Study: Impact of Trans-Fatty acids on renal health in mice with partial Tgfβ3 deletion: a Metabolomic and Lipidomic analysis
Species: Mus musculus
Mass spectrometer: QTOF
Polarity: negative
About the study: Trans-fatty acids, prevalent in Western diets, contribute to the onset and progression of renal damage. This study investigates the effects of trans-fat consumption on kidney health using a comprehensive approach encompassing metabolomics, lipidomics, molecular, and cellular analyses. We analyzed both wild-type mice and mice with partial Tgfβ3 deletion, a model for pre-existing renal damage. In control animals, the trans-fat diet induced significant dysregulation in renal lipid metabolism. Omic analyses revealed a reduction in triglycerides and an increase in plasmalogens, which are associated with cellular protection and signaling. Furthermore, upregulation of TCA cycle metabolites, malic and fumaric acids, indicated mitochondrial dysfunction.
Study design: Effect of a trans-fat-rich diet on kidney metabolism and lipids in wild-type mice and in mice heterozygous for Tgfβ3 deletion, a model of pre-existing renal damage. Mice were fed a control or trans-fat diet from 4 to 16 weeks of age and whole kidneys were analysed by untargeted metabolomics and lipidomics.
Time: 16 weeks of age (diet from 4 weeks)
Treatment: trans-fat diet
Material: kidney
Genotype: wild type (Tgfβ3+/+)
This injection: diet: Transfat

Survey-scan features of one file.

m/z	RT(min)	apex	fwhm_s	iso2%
437.815	9.68	1.2e3	424	-
874.591	9.68	1.2e3	19	-
920.595	9.70	3.0e3	17	-
226.967	9.70	1.5e3	45	-
241.058	9.75	1.0e3	37	-
158.893	9.76	1.1e3	61	-
725.122	9.80	1.5e3	157	-
394.891	9.83	1.5e3	99	-
61.989	9.85	1.0e3	80	-
744.048	9.88	1.8e3	254	-
726.117	9.90	1.0e3	96	-
292.979	9.90	1.0e3	6	-
194.923	9.90	9.9e2	136	-
117.932	9.91	1.3e3	297	-
430.047	9.95	1.2e3	224	-
145.898	9.95	1.1e3	52	-
403.048	9.98	1.4e3	161	-
844.485	10.00	1.3e3	14	-
183.923	10.00	1.1e3	161	-
236.946	10.01	9.7e2	6	-
451.969	10.05	1.4e3	166	-
193.030	10.05	1.2e3	177	-
651.104	10.05	1.2e3	227	-
172.867	10.05	1.2e3	284	-
226.998	10.08	2.3e3	158	-
282.011	10.08	1.8e3	191	-
292.985	10.11	1.0e3	13	-
225.004	10.13	1.0e3	66	-
972.588	10.15	1.4e3	15	-
568.262	10.15	1.3e3	12	52
211.021	10.15	1.1e3	153	-
549.338	10.16	1.4e3	14	-
746.045	10.16	1.4e3	168	-
558.234	10.18	1.4e3	9	-
957.513	10.18	1.2e3	15	-
858.595	10.20	1.4e3	14	-
118.942	10.21	1.1e3	412	-
144.959	10.21	1.0e3	243	-
430.007	10.23	2.3e3	244	-
292.981	10.25	1.1e3	13	-
221.975	10.30	1.2e3	10	-
299.026	10.30	1.2e3	33	-
201.896	10.31	9.8e2	152	-
256.935	10.33	1.8e3	67	-
369.012	10.38	1.2e3	245	-
745.049	10.43	1.2e3	253	-
577.085	10.45	1.3e3	234	-
503.066	10.46	1.6e3	164	-
138.907	10.46	1.4e3	42	-
801.134	10.51	1.1e3	193	-
94.917	10.56	1.7e3	84	-
800.135	10.56	1.4e3	165	-
368.006	10.58	1.1e3	81	-
152.898	10.58	9.9e2	29	-
340.985	10.60	1.7e3	257	-
281.967	10.63	1.5e3	94	-
330.031	10.63	1.4e3	131	-
256.953	10.63	1.4e3	89	-
522.993	10.63	1.3e3	166	-
383.353	10.63	1.2e3	30	-
1225.741	10.66	1.2e3	12	-
221.975	10.68	1.2e3	21	-
258.916	10.70	1.3e3	167	-
794.509	10.75	3.2e3	15	-
129.867	10.76	1.0e3	94	-
289.907	10.78	1.1e3	53	-
131.897	10.80	1.1e3	443	-
357.027	10.85	1.8e3	169	-
310.986	10.85	1.2e3	19	-
719.534	10.86	3.0e3	23	-
429.048	10.86	2.7e3	213	-
799.140	10.86	1.6e3	178	-
518.038	10.86	1.1e3	253	-
876.605	10.88	3.6e3	12	22
742.547	10.88	2.7e3	16	-
460.002	10.88	2.7e3	249	-
819.067	10.88	1.6e3	255	-
218.885	10.91	1.2e3	97	-
1151.704	10.91	1.1e3	11	-
431.005	10.91	1.0e3	170	-
433.969	10.95	1.1e3	88	-
292.981	10.96	1.1e3	12	-
671.030	10.96	1.0e3	253	-
283.008	11.01	1.2e3	163	-
356.030	11.03	3.4e3	165	-
821.064	11.03	1.2e3	235	-
96.939	11.05	9.9e2	18	-
371.958	11.08	1.1e3	161	-
172.991	11.11	1.5e3	53	-
1068.668	11.13	3.6e3	13	28
92.902	11.13	1.1e3	18	-
820.064	11.15	1.8e3	254	-
1022.662	11.15	1.1e3	13	-
181.926	11.16	2.4e3	257	-
377.949	11.16	1.2e3	236	-
237.020	11.16	1.2e3	174	-
289.905	11.16	1.0e3	8	-
225.916	11.18	1.8e3	156	-
363.928	11.18	1.3e3	160	-
865.502	11.23	1.8e3	18	-
